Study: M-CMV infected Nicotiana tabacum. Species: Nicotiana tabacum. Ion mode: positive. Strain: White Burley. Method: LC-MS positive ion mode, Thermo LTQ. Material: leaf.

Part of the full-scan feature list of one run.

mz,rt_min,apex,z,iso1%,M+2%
136.0,0.91,3.5e6,1,8,-
330.1,0.92,6.1e4,1,13,-
146.1,0.93,3.2e5,1,9,-
163.1,0.93,2.1e5,1,14,-
244.1,0.95,2.1e5,1,14,-
118.0,0.96,1.8e6,1,6,1
515.4,0.96,9.0e4,1,31,8
130.1,0.97,9.8e4,-,-,-
256.1,0.99,3.0e5,1,13,4
186.1,0.99,2.7e5,1,13,-
242.1,1.00,7.9e4,-,-,-
219.1,1.01,7.7e4,-,-,-
132.1,1.03,1.6e5,-,-,-
192.2,1.03,6.7e4,-,-,-
168.1,1.03,1.9e5,-,-,-
149.1,1.07,1.5e6,1,11,-
170.1,1.08,4.8e6,1,9,1
338.9,1.08,2.7e5,1,16,-
515.4,1.08,8.3e4,1,34,8
240.2,1.08,5.5e5,1,13,-
241.2,1.08,1.0e5,-,-,-
142.1,1.10,1.5e5,1,15,-
153.1,1.11,1.7e7,1,7,5
304.1,1.11,7.5e4,-,-,-
150.1,1.12,2.7e5,1,15,-
124.1,1.13,7.9e4,-,-,-
240.2,1.14,4.6e5,1,15,-
179.1,1.14,3.1e5,1,21,-
356.0,1.15,6.0e4,1,26,-
163.1,1.16,5.3e7,1,10,1
324.9,1.16,4.3e5,1,25,3
324.1,1.17,2.1e5,-,-,-
361.0,1.17,9.0e4,1,29,26
93.0,1.20,4.0e5,1,6,-
159.1,1.25,1.5e5,-,-,-
515.4,1.26,3.8e5,1,26,6
210.0,1.27,1.8e6,1,8,3
438.0,1.27,2.0e5,-,-,-
193.0,1.27,1.5e5,1,11,-
202.2,1.27,6.5e5,1,14,-
222.1,1.27,2.2e5,-,-,-
179.1,1.30,5.2e5,1,15,-
357.3,1.30,1.6e5,1,24,-
161.1,1.31,5.6e6,1,13,-
332.3,1.31,1.7e5,1,18,-
439.0,1.31,5.4e4,-,-,-
124.0,1.32,1.9e5,1,10,4
515.4,1.32,9.7e4,1,30,8
256.2,1.32,9.6e4,1,16,-
130.1,1.33,1.8e5,1,10,-
147.0,1.33,7.9e4,-,-,-
138.0,1.35,1.6e6,1,10,1
323.2,1.35,7.8e4,-,-,-
186.1,1.36,4.4e6,1,10,2
371.0,1.36,4.0e5,1,22,7
182.1,1.37,7.7e5,1,12,3
367.0,1.37,1.3e5,1,19,5
142.1,1.38,6.2e4,-,-,-
245.0,1.39,6.0e5,1,11,4
488.9,1.39,1.2e5,1,23,6
256.1,1.41,2.3e5,1,14,4
136.0,1.42,1.1e5,-,-,-
168.1,1.44,7.1e4,-,-,-
205.0,1.45,1.1e5,1,16,-
132.1,1.46,2.3e6,1,8,1
123.1,1.46,7.5e4,-,-,-
176.1,1.47,6.7e4,-,-,-
307.1,1.47,6.1e4,1,21,-
166.0,1.48,7.8e4,-,-,-
135.0,1.51,2.1e7,1,6,1
269.0,1.51,8.1e5,1,9,-
157.1,1.51,6.6e4,-,-,-
89.1,1.51,5.9e4,-,-,-
590.2,1.51,5.4e4,1,24,-
268.3,1.52,2.0e5,-,-,-
132.1,1.53,1.9e6,1,8,-
266.0,1.53,1.5e5,-,-,-
348.2,1.54,1.4e5,1,14,-
284.1,1.56,3.4e5,1,15,-
168.1,1.56,9.7e4,-,-,-
126.0,1.56,6.8e4,-,-,-
237.9,1.62,1.8e5,1,6,12
474.5,1.62,7.4e4,1,27,8
169.0,1.63,2.2e5,1,11,-
96.1,1.67,1.1e5,-,-,-
270.0,1.68,1.0e5,-,-,-
340.2,1.68,5.7e4,1,17,13
88.0,1.69,5.0e6,1,6,-
100.0,1.69,5.4e4,-,-,-
328.2,1.69,6.9e4,1,9,-
168.1,1.71,5.6e4,-,-,-
270.1,1.77,2.2e5,1,12,4
282.1,1.77,1.4e5,1,17,-
220.1,1.81,6.8e5,1,11,5
439.1,1.81,1.0e5,1,19,18
95.7,1.81,7.3e4,-,-,-
374.3,1.85,6.4e4,1,25,8
185.1,1.85,6.3e4,-,-,-
243.3,1.87,1.3e5,-,-,-
302.3,1.88,6.6e4,-,-,-
174.1,1.89,5.0e6,1,10,1
346.2,1.89,1.5e5,-,-,-
347.2,1.89,1.4e5,1,18,4
173.1,1.89,2.4e6,-,-,-
172.1,1.89,1.7e6,-,-,-
171.1,1.89,5.4e5,-,-,-
345.2,1.89,1.5e5,-,-,-
344.2,1.89,8.9e4,-,-,-
96.1,1.90,2.2e5,-,-,-
166.0,1.91,7.7e6,1,11,1
188.2,1.91,9.1e4,-,-,-
332.0,1.91,6.9e4,1,20,-
444.0,1.91,6.1e4,1,33,-
95.5,1.95,7.2e4,-,-,-
122.0,1.96,7.6e6,1,9,-
400.0,1.96,8.7e4,1,28,5
195.1,1.96,5.7e4,-,-,-
184.1,2.02,5.8e4,-,-,-
348.1,2.02,9.9e4,-,-,-
316.3,2.05,1.7e5,1,16,5
265.2,2.08,6.4e4,1,24,-
220.1,2.10,5.8e5,1,10,2
242.2,2.10,8.2e4,1,19,-
250.2,2.12,1.6e5,1,18,-
448.4,2.14,2.0e5,1,24,5
155.2,2.14,5.8e4,1,15,-
252.0,2.15,1.2e5,1,17,6
212.1,2.15,5.4e4,-,-,-
319.2,2.19,2.0e5,1,15,4
300.4,2.20,1.1e5,1,30,-
599.5,2.20,5.8e4,1,34,-
161.1,2.21,2.2e5,-,-,-
210.1,2.24,8.3e6,1,13,2
419.2,2.24,1.2e6,1,22,6
418.4,2.24,4.9e5,-,-,-
420.1,2.24,3.9e5,1,19,3
232.2,2.24,6.7e4,1,20,-
488.1,2.24,5.8e4,1,36,-
890.3,2.24,5.5e4,-,-,-
209.1,2.25,7.3e5,-,-,-
579.2,2.25,7.9e4,1,37,6
392.3,2.25,6.1e4,1,26,9
387.1,2.25,6.1e4,-,-,-
205.1,2.27,9.0e5,1,12,-
316.3,2.28,3.4e5,1,19,4
96.0,2.28,2.0e5,-,-,-
298.2,2.29,8.8e4,1,19,-
295.2,2.30,7.6e4,-,-,-
130.1,2.32,1.3e6,1,10,-
300.3,2.33,9.6e4,-,-,-
301.1,2.33,5.6e4,-,-,-
545.1,2.34,1.4e5,1,22,5
387.0,2.36,1.4e5,1,20,-
392.2,2.36,6.2e4,1,19,13
342.2,2.36,5.4e4,1,20,-
231.2,2.36,5.4e4,-,-,-
95.6,2.37,1.1e5,-,-,-
318.2,2.37,9.8e4,1,18,5
195.8,2.40,1.0e5,-,-,-
152.1,2.40,7.4e4,-,-,-
295.1,2.40,6.6e4,-,-,-
308.2,2.46,5.9e4,-,-,-
114.0,2.53,2.9e5,1,11,-
96.1,2.56,2.4e5,-,-,-
197.1,2.61,6.1e5,-,-,-
198.1,2.61,2.1e5,-,-,-
199.0,2.61,5.4e4,-,-,-
404.0,2.63,2.6e5,1,15,-
409.2,2.63,8.3e4,1,21,9
291.3,2.63,7.7e4,1,23,9
169.1,2.64,2.9e6,-,-,-
170.1,2.64,7.2e5,1,12,-
191.1,2.64,3.1e5,-,-,-
187.1,2.64,1.6e5,1,13,-
360.1,2.64,8.4e4,1,37,11
192.1,2.64,7.6e4,-,-,-
290.9,2.64,6.3e4,-,-,-
168.1,2.65,4.6e5,-,-,-
254.1,2.65,8.1e4,1,18,-
329.3,2.65,5.7e4,1,24,-
324.2,2.65,5.3e4,1,23,-
439.3,2.66,6.6e4,1,21,-
185.1,2.67,9.9e6,1,10,-
368.9,2.67,1.8e6,1,18,4
207.1,2.67,1.1e6,1,9,-
391.0,2.67,8.0e5,1,18,3
623.2,2.67,1.4e5,1,27,7
606.2,2.67,8.9e4,1,50,17
591.3,2.67,6.5e4,1,19,17
202.0,2.67,3.9e5,-,-,-
368.1,2.67,3.3e5,-,-,-
390.2,2.67,1.3e5,-,-,-
201.2,2.67,9.9e4,-,-,-
206.2,2.67,6.8e4,-,-,-
347.4,2.69,5.8e4,1,39,-
95.5,2.70,7.5e4,-,-,-
344.3,2.72,6.3e4,1,14,-
195.9,2.74,7.7e4,-,-,-
200.1,2.77,2.4e7,1,11,-
202.1,2.77,7.8e6,1,11,1
